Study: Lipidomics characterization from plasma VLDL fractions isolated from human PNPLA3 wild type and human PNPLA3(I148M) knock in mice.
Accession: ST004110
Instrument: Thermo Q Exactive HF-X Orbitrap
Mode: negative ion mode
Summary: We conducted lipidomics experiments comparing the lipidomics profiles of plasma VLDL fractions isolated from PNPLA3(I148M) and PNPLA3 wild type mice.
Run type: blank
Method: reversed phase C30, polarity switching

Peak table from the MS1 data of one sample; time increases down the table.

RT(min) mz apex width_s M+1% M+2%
27.37 250.9807 3.9e4 15 - -
27.40 226.8007 3.3e4 21 - -
27.41 248.9535 1.3e5 8 - -
27.43 347.8758 4.4e4 15 - -
27.44 247.7957 4.1e4 6 - -
27.44 239.9027 3.8e4 5 - -
27.46 349.8736 4.1e4 22 - -
27.46 250.1591 4.1e4 35 - -
27.47 576.8657 2.5e4 8 - -
27.49 249.9638 5.5e4 5 - -
27.49 297.1530 4.5e4 6 - -
27.49 380.9311 4.2e4 19 - -
27.49 244.0550 3.7e4 8 - -
27.50 230.0412 3.8e4 5 - -
27.50 371.8763 3.7e4 9 - -
27.50 207.9756 3.2e4 5 - -
27.52 225.7953 4.5e4 14 - -
27.53 446.9062 6.7e4 37 - -
27.56 227.9063 5.1e4 40 - -
27.56 203.0598 4.0e4 11 - -
27.56 301.5244 3.1e4 10 - -
27.64 224.8946 1.1e5 12 - -
27.64 250.9804 4.1e4 14 - -
27.65 372.9012 4.0e4 8 - -
27.67 237.9309 2.4e4 5 - -
27.68 249.9639 5.6e4 11 - -
27.73 262.9893 4.2e4 7 - -
27.75 248.8289 4.5e4 18 - -
27.76 224.8947 1.2e5 13 - -
27.76 301.5248 3.5e4 6 - -
27.78 331.9728 5.3e4 52 - -
27.79 249.9639 4.7e4 9 - -
27.80 251.0915 3.0e4 6 - -
27.83 343.9951 5.4e4 39 - -
27.83 272.0507 4.4e4 23 - -
27.85 248.9493 1.1e5 52 - -
27.91 248.9972 1.2e5 48 - -
27.93 225.9082 1.4e5 4 - -
27.93 273.0342 7.8e4 3 - -
27.93 250.9805 7.8e4 14 - -
27.93 209.9263 7.5e4 4 - -
27.93 250.1592 4.0e4 9 - -
27.93 207.9759 3.5e4 9 - -
27.93 426.8863 3.4e4 9 - -
27.94 349.8736 3.6e4 14 - -
27.94 392.8199 3.4e4 5 - -
27.96 248.9367 9.4e4 9 - -
27.97 249.9640 4.3e4 14 - -
27.99 353.9548 2.8e4 7 - -
28.02 225.7954 4.6e4 25 - -
28.03 288.9366 4.6e4 6 - -
28.05 346.9968 4.2e4 8 - -
28.06 248.9493 1.4e5 9 - -
28.06 335.8913 3.9e4 8 - -
28.08 325.1844 6.8e4 23 - -
28.09 380.9310 6.0e4 59 - -
28.12 244.0551 4.7e4 28 - -
28.14 248.8298 6.0e4 36 - -
28.14 371.8762 4.5e4 27 - -
28.15 297.9851 6.1e4 77 - -
28.15 384.9358 6.0e4 18 - -
28.15 446.9062 4.5e4 7 - -
28.17 212.9789 4.5e4 25 - -
28.18 249.9638 5.1e4 16 - -
28.20 230.0414 4.7e4 15 - -
28.21 226.9654 5.0e4 5 - -
28.26 262.9894 4.3e4 11 - -
28.26 301.5254 4.2e4 15 - -
28.30 331.9731 5.8e4 18 - -
28.30 316.9609 4.4e4 23 - -
28.32 248.7297 6.9e4 28 - -
28.32 224.8032 5.5e4 113 - -
28.32 316.0960 3.8e4 8 - -
28.33 468.9418 5.5e4 7 - -
28.33 249.2139 4.5e4 7 - -
28.33 229.9977 4.2e4 5 - -
28.36 325.1844 5.7e4 20 - -
28.38 384.9359 5.1e4 10 - -
28.38 262.9894 5.0e4 22 - -
28.38 249.9637 4.2e4 13 - -
28.39 502.9028 3.6e4 12 - -
28.41 356.8883 4.7e4 11 - -
28.42 224.8923 6.5e4 17 - -
28.42 508.8762 3.1e4 7 - -
28.44 316.9612 5.0e4 10 - -
28.44 250.9806 4.9e4 22 - -
28.44 349.8735 4.6e4 17 - -
28.44 239.9028 4.1e4 9 - -
28.45 347.8760 6.0e4 22 - -
28.47 346.9973 4.9e4 16 - -
28.47 312.9199 4.6e4 75 - -
28.53 248.9492 1.4e5 16 - -
28.53 225.7953 4.2e4 6 - -
28.56 304.9143 5.5e4 27 - -
28.60 393.9433 4.2e4 9 - -
28.62 249.9635 3.9e4 12 - -
28.63 281.0836 6.0e4 15 - -
28.63 356.8888 4.9e4 12 - -
28.66 203.0599 3.6e4 9 - -
28.69 212.9789 4.1e4 19 - -
28.69 301.5255 4.0e4 15 - -
28.71 248.9369 8.5e4 10 - -
28.71 248.8313 5.4e4 12 - -
28.71 253.0824 4.2e4 8 - -
28.71 212.9877 2.6e4 5 - -
28.72 229.9976 5.7e4 17 - -
28.72 426.8865 3.5e4 13 - -
28.74 392.8196 5.7e4 36 - -
28.74 331.9729 5.1e4 27 - -
28.74 249.9639 4.2e4 8 - -
28.84 353.9545 2.8e4 4 - -
28.87 316.9608 4.1e4 17 - -
